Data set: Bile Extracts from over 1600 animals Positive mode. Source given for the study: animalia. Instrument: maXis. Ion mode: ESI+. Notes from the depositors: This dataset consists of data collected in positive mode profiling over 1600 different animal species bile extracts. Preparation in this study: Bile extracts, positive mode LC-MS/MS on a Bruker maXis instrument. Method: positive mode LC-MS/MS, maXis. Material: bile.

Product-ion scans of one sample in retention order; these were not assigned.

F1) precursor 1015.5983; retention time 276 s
strong (>30%): 462.2686 464.2802 465.2845 482.2943 522.2870
medium (5-30%): 480.2769 498.2864 500.3019 516.2998 523.2862

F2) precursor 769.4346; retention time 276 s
strong (>30%): 464.2793
medium (5-30%): 465.2822 466.2854 482.2911 504.2723 522.2841 523.2903
weak (<5%): 339.2729 483.3009 486.2646

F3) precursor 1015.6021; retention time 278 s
strong (>30%): 462.2668 464.2803 465.2845
medium (5-30%): 463.2697 466.2836 480.2779 482.2930 498.2901 522.2856 523.2934

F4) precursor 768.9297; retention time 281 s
strong (>30%): 464.2837
medium (5-30%): 465.2861 466.2680 466.2917 482.2922 486.2673 502.2328 522.2859 523.2839
weak (<5%): 538.2593

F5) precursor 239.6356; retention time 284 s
strong (>30%): 126.0252 133.1043
medium (5-30%): 107.0900 108.0142 119.0890 143.0890 173.0975 175.1119 189.1647 199.1482

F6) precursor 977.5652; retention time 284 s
strong (>30%): 464.2814 478.2610
medium (5-30%): 353.2479 460.2499 465.2836 466.2808 479.2627 480.2592 482.2900
weak (<5%): 335.2357

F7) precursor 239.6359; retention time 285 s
strong (>30%): 126.0255
medium (5-30%): 105.0752 108.0147 133.1041 143.0904 157.1036 173.1001 175.1143 189.1658 199.1521

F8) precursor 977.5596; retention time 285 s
strong (>30%): 464.2818 478.2605
medium (5-30%): 353.2439 460.2524 465.2849 466.2846 479.2664 480.2576 482.2917 500.2394

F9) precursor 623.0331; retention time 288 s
strong (>30%): 477.9895 540.0065 558.0169 623.0318
medium (5-30%): 393.9699 413.9747 415.9714 455.9866 475.9953 541.0096

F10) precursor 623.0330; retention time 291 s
strong (>30%): 477.9901 540.0071 558.0172 623.0321
medium (5-30%): 393.9699 413.9756 415.9724 455.9865 475.9952 541.0099

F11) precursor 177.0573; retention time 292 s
strong (>30%): 121.0339 149.0251
medium (5-30%): 150.0272
weak (<5%): 122.0356 167.0345

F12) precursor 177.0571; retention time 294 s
strong (>30%): 149.0278
medium (5-30%): 120.9878 121.0218 121.0350 150.0311
weak (<5%): 142.0709

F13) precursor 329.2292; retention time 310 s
strong (>30%): 233.0391 327.0760 329.2276
medium (5-30%): 152.0616 153.0706 215.0334 228.0941 229.0981 251.0487 252.0536

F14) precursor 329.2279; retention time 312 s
strong (>30%): 233.0358 327.0801 329.2269
medium (5-30%): 147.1183 152.0671 153.0720 228.0916 229.1030 251.0441 252.0355

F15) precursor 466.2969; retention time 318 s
strong (>30%): 126.0251 135.1199 145.1092 147.1155 149.1290 175.1519 184.0746 201.1666 208.0623 323.2794

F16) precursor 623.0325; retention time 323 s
strong (>30%): 477.9904 540.0069 558.0169 623.0302
medium (5-30%): 393.9719 413.9797 415.9717 455.9877 475.9939 541.0085

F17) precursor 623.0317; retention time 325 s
strong (>30%): 477.9881 540.0066 558.0173 623.0338
medium (5-30%): 393.9675 413.9793 415.9725 455.9887 475.9883 541.0105

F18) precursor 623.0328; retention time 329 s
strong (>30%): 477.9885 540.0062 558.0171 623.0318
medium (5-30%): 393.9727 413.9763 415.9714 437.2185 455.9856 475.9929

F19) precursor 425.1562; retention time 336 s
strong (>30%): 425.1572
medium (5-30%): 115.0819 173.1310 184.0745 369.2683 370.2568
weak (<5%): 119.0959 159.1225 213.1692 423.2614

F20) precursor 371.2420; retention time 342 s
strong (>30%): 149.0614 371.2387
medium (5-30%): 105.0363 109.1082 123.0463 125.0981 184.0748 197.1373 209.0581 369.2366

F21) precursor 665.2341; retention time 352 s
strong (>30%): 337.1028 351.1185
medium (5-30%): 184.0729 338.1050 352.1226

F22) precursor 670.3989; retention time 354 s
strong (>30%): 201.1642 464.2826
medium (5-30%): 126.0259 175.1497 208.0664 215.1806 288.1248 321.2563 339.2716 465.2856

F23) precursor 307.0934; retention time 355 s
strong (>30%): 165.0928 193.1273
medium (5-30%): 105.0387 107.0925 163.0756 179.1100 192.1431 245.1954 260.2028 288.1992

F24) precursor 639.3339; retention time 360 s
strong (>30%): 184.0769 451.2322 639.3367
medium (5-30%): 211.0969 225.1107 227.1308 365.1317 437.2157 452.2292 637.3254

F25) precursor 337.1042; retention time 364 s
strong (>30%): 337.1024
medium (5-30%): 98.9943 131.0920 145.0494 157.1127 184.0802 280.1895 281.0357 304.2029 335.3032

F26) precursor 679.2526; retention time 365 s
strong (>30%): 337.1040 365.1347
medium (5-30%): 338.1095 366.1402
weak (<5%): 184.0751 365.0794

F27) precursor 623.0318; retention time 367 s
strong (>30%): 477.9890 540.0048 623.0324
medium (5-30%): 184.0753 393.9676 413.9755 415.9714 455.9852 475.9923 558.0140

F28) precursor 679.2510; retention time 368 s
strong (>30%): 337.1037 365.1343
medium (5-30%): 338.1078 366.1390

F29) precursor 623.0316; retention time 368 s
strong (>30%): 477.9928 540.0033 623.0307
medium (5-30%): 184.0737 393.9708 413.9797 415.9744 455.9880 475.9931 558.0209

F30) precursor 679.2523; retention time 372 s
strong (>30%): 337.1035 365.1344
medium (5-30%): 338.1083 366.1366

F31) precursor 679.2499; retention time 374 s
strong (>30%): 337.1045 365.1349
medium (5-30%): 338.1081 366.1373

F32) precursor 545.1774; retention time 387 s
strong (>30%): 487.2759 545.1757
medium (5-30%): 104.1101 146.9836 149.0639 184.0731 341.2982 423.1494 488.2778
weak (<5%): 233.0830

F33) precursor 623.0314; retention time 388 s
strong (>30%): 477.9887 540.0048 558.0211 623.0322
medium (5-30%): 184.0754 351.9603 393.9727 413.9774 455.9863 475.9929

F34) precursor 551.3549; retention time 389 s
strong (>30%): 551.3530
medium (5-30%): 184.0751
weak (<5%): 149.0662 155.0728 185.0759 341.3084 461.2652 463.2827 549.2748 549.3301

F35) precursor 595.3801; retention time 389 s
strong (>30%): 595.3807
medium (5-30%): 115.0406 149.0273 184.0753 319.2216 341.3036 455.3295
weak (<5%): 189.0769 456.3420 593.3649

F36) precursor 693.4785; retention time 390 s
strong (>30%): 693.4738
medium (5-30%): 184.0776 337.1045 365.1372
weak (<5%): 185.0822 335.1777 366.1439 379.1548 380.1526 691.4490

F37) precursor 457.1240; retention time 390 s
strong (>30%): 149.0628
medium (5-30%): 105.0366 150.0692 184.0754 335.0864 455.3555
weak (<5%): 95.0845

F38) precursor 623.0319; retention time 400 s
strong (>30%): 477.9890 540.0052 558.0193 623.0316
medium (5-30%): 331.9574 393.9655 413.9789 415.9747 455.9868 475.9950

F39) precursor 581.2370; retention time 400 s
strong (>30%): 361.1263 581.2345
medium (5-30%): 155.0150 239.0912 261.1099 341.3084 362.1303 459.1957 460.2004
weak (<5%): 184.0798

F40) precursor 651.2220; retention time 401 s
strong (>30%): 337.1034
medium (5-30%): 184.0739 321.2429 338.1023 649.1943 649.4492
weak (<5%): 349.2312

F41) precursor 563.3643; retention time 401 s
strong (>30%): 383.3280
medium (5-30%): 133.0923 177.1129 184.0745 221.1455 384.3328 401.3383 561.3693 561.3962
weak (<5%): 365.3268

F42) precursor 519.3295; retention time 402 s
strong (>30%): 133.0896 184.0745 189.1650 519.3288
medium (5-30%): 177.1140 201.1647 203.1574 381.2686 441.2983 517.3705

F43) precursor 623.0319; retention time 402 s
strong (>30%): 477.9897 540.0045 558.0144 623.0319
medium (5-30%): 184.0744 393.9689 413.9791 455.9852 475.9945 541.0113

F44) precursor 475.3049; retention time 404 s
strong (>30%): 475.3028
medium (5-30%): 133.0871 163.0785 177.1178 184.0858 473.2925 473.3414
weak (<5%): 283.1723 309.1952 381.3163

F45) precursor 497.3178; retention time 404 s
strong (>30%): 184.0746 497.3121
medium (5-30%): 133.0842 177.1181 201.1667 208.0634 464.2875 481.2733 495.3082 495.3449

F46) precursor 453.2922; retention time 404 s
strong (>30%): 133.0919 453.2904
medium (5-30%): 177.1168 184.0508 184.0748 189.1671 221.1459 395.3687 451.1970 451.2893

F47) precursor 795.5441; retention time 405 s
strong (>30%): 795.5441
weak (<5%): 133.0910 177.1127 184.0761 793.4633

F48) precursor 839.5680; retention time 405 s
strong (>30%): 839.5693
weak (<5%): 155.0122 177.1107 178.1191 184.0738 486.2646 527.3361 707.4975 836.4464 837.4295

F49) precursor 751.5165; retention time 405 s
strong (>30%): 751.5168
weak (<5%): 184.0577 184.0741 749.4359 749.4695

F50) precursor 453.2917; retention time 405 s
strong (>30%): 184.0779 451.3120 453.2861
medium (5-30%): 133.0918 161.0825 175.1542 190.1103 221.1281 313.2755 451.2737

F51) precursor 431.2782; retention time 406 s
strong (>30%): 123.1219 133.0893 165.0932 174.1312 185.1297 201.1520 395.3660 413.3745 429.2480 429.3140

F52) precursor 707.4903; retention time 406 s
strong (>30%): 707.4905
medium (5-30%): 184.0757
weak (<5%): 185.0797 365.1358

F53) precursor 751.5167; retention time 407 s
strong (>30%): 751.5173
weak (<5%): 184.0750 337.1027 749.4342

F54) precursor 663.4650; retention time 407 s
strong (>30%): 663.4638
weak (<5%): 184.0754 337.1020 338.1020 365.1352 366.1387

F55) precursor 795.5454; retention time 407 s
strong (>30%): 795.5430
medium (5-30%): 184.0747
weak (<5%): 133.0827 177.1193 255.2332 337.0979 466.2753 481.3331 793.4031 793.4953

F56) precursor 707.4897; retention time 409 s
strong (>30%): 184.0754 707.4919
medium (5-30%): 185.0787 365.1353

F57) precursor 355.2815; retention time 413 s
strong (>30%): 355.2823
medium (5-30%): 100.0822 184.0733 264.2648
weak (<5%): 105.0400 107.0930 119.0895 265.2657 303.1856 332.2188

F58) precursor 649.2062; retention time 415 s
strong (>30%): 149.0637 184.0740 337.1024 649.2016
medium (5-30%): 105.0322 338.1106 365.1319 527.1665 528.1559 647.4291

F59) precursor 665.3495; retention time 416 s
strong (>30%): 665.3497
medium (5-30%): 184.0757 337.1045 663.4637
weak (<5%): 185.0738 338.0985 365.1278

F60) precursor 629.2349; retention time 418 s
strong (>30%): 261.1099 409.1242 629.2335
medium (5-30%): 262.1131 410.1291 507.2031
weak (<5%): 163.0816 287.0896 449.1536 508.1995

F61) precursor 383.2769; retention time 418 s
strong (>30%): 383.2720
medium (5-30%): 135.0972 161.1339 213.1627 251.1947 252.1505 261.0723 270.3196 327.0748 381.2428

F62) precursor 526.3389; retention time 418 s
strong (>30%): 184.0762 526.3390
medium (5-30%): 104.1109 133.0900 177.1129 283.1701 327.1960 341.3031 523.3550 524.3514

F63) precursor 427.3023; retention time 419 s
strong (>30%): 427.2997
medium (5-30%): 99.0193 147.1199 160.1149 184.0830 185.1341 187.1549 231.0750 321.3204 383.1932

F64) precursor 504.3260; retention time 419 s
strong (>30%): 504.3298
medium (5-30%): 95.0889 133.0972 149.0615 177.1174 184.0764 191.1094 264.2613 501.3468 502.3354

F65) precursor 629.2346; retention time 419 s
strong (>30%): 261.1106 409.1249 629.2355
medium (5-30%): 262.1134 410.1270 507.1998 508.1975
weak (<5%): 163.0769 189.0139 287.0930

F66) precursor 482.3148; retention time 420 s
strong (>30%): 482.3106
medium (5-30%): 133.0892 147.1180 149.1418 177.1132 184.0746 197.0770 341.3046 464.2650 480.3336

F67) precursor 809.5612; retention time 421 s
strong (>30%): 809.5596
medium (5-30%): 184.0749
weak (<5%): 185.0826 365.1441 499.3739

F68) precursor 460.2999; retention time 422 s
strong (>30%): 223.0651 225.0454 299.0616
medium (5-30%): 165.0944 167.0594 283.0291 285.0081 298.9986 355.0745 460.2979

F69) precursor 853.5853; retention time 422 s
strong (>30%): 853.5872
medium (5-30%): 184.0757
weak (<5%): 185.0811 669.4838 851.4609

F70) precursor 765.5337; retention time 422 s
strong (>30%): 765.5333
weak (<5%): 184.0762 337.1066 762.5110 763.4431 763.4977

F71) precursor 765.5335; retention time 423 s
strong (>30%): 765.5323
weak (<5%): 133.0885 184.0767 763.4673

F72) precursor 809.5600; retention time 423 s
strong (>30%): 809.5599
medium (5-30%): 184.0751
weak (<5%): 185.0753 337.0835 481.3095 807.4523 807.5190

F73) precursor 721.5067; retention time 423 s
strong (>30%): 721.5072
weak (<5%): 184.0746 337.1072 542.4933 666.4803 719.4207

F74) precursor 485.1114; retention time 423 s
strong (>30%): 319.1072 375.1635 485.1158
medium (5-30%): 223.0675 225.0660 263.0523 423.3356 469.3148 482.3062 483.3110

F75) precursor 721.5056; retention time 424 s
strong (>30%): 721.5060
weak (<5%): 184.0757 542.4849 666.4775 719.3961 719.4640

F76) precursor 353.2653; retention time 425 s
strong (>30%): 184.0751 264.2710
medium (5-30%): 109.1065 125.0049 133.0692 184.0280 185.0756 265.2743 266.2695 353.2618

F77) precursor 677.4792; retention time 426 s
strong (>30%): 677.4783
medium (5-30%): 349.2704 365.1353
weak (<5%): 184.0756 337.1045 349.2098 350.2756 353.2669 647.4229 675.4367

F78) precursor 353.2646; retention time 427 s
strong (>30%): 184.0742 264.2675
medium (5-30%): 107.0872 111.1217 125.0030 256.2587 261.2651 265.2667 353.2601
weak (<5%): 123.0418

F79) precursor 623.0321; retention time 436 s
strong (>30%): 477.9900 540.0063 623.0325
medium (5-30%): 331.9536 393.9798 413.9772 415.9737 455.9882 475.9958 558.0120

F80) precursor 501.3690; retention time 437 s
strong (>30%): 501.3694
medium (5-30%): 161.1338 191.1808
weak (<5%): 147.1169 189.1618 201.1637 264.2530 321.2553 338.2558 498.3596

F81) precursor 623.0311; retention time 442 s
strong (>30%): 393.9678 477.9910 540.0038 558.0193 623.0345
medium (5-30%): 413.9764 415.9771 455.9856 475.9956 541.0002

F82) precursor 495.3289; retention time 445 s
strong (>30%): 184.0730 493.3539 495.3283
medium (5-30%): 123.1263 147.1268 181.0917 191.0995 208.0680 492.2918 493.2954

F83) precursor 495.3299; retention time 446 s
strong (>30%): 493.3589 495.3265
medium (5-30%): 184.0710 185.0753 211.0896 492.3214 492.3535 493.2690
weak (<5%): 140.0738 493.2231

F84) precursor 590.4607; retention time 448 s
strong (>30%): 137.0637 154.0905 155.0746 172.1011 190.1115 572.4517 587.4091 588.4189
medium (5-30%): 554.4358 573.4553

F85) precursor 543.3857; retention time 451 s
strong (>30%): 543.3837
medium (5-30%): 107.0849 125.0976 135.1183 184.0742 187.1509 189.1316 330.1914 541.3776
weak (<5%): 256.2714

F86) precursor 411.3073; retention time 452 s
strong (>30%): 411.3048
weak (<5%): 145.1110 147.1232 171.1213 173.1283 184.0740 189.1706 256.2148 291.1888 395.3681

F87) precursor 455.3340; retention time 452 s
strong (>30%): 455.3369
medium (5-30%): 95.0544 125.0985 137.1325 173.1371 177.1274 184.0748 217.1986 439.3161 453.2814

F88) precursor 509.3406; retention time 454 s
strong (>30%): 509.3434
medium (5-30%): 161.1053 184.0755 187.1512 197.0783 256.2643 283.2533 311.2990 507.3647
weak (<5%): 95.0876

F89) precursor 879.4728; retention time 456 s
strong (>30%): 184.0762 523.3553 879.4655
medium (5-30%): 185.0714 337.0898 449.3344 523.2708 524.3607 877.5536 877.5795

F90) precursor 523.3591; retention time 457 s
strong (>30%): 211.0955 313.2734 523.3592
medium (5-30%): 184.0757 209.0804 211.0565 212.0968 267.1171 335.2454 521.3580

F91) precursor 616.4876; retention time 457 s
strong (>30%): 138.0956 156.1030 174.1158 538.4457 556.4494 557.4531
medium (5-30%): 126.0947 337.1032 520.4345 558.4574

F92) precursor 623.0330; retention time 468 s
strong (>30%): 477.9846 540.0040 558.0170 623.0325
medium (5-30%): 289.9393 393.9682 415.9723 455.9801 475.9919 541.0143

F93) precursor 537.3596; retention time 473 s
strong (>30%): 256.2634 283.2638 311.2953 535.3683
medium (5-30%): 209.0755 223.0956 256.2092 309.2253 477.3201 534.3735

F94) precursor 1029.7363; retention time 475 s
strong (>30%): 395.3287 455.3508 456.3556 515.3678
medium (5-30%): 137.1374 191.1833 233.1530 247.1724 437.3362 516.3801

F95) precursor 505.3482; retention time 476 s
strong (>30%): 505.3471
weak (<5%): 179.1117 195.1066 231.1085 249.1079 313.2746 347.2905 465.3331 503.2882 503.3518

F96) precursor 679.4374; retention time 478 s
strong (>30%): 679.4343
medium (5-30%): 184.0778 197.0761 211.0966 311.2916 423.1970 491.3281 505.3533 677.3908 677.4442

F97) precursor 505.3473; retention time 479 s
strong (>30%): 505.3484
medium (5-30%): 503.3719
weak (<5%): 133.1020 211.0684 211.0974 225.1130 313.2901 463.3069 481.3583 502.3556

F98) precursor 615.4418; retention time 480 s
strong (>30%): 615.4395
medium (5-30%): 329.2422 425.3388 427.3520 428.3512 613.4160
weak (<5%): 156.1106 317.1443 317.1751 426.3374

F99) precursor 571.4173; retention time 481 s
strong (>30%): 571.4167
weak (<5%): 119.0961 137.0497 153.0962 155.0813 184.0758 287.1427 318.1760 363.2885 569.3998

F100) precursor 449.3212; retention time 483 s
strong (>30%): 449.3216
medium (5-30%): 447.2887 447.3163
weak (<5%): 175.1472 187.1518 213.1634 287.1863 335.2999 383.3302 447.2597
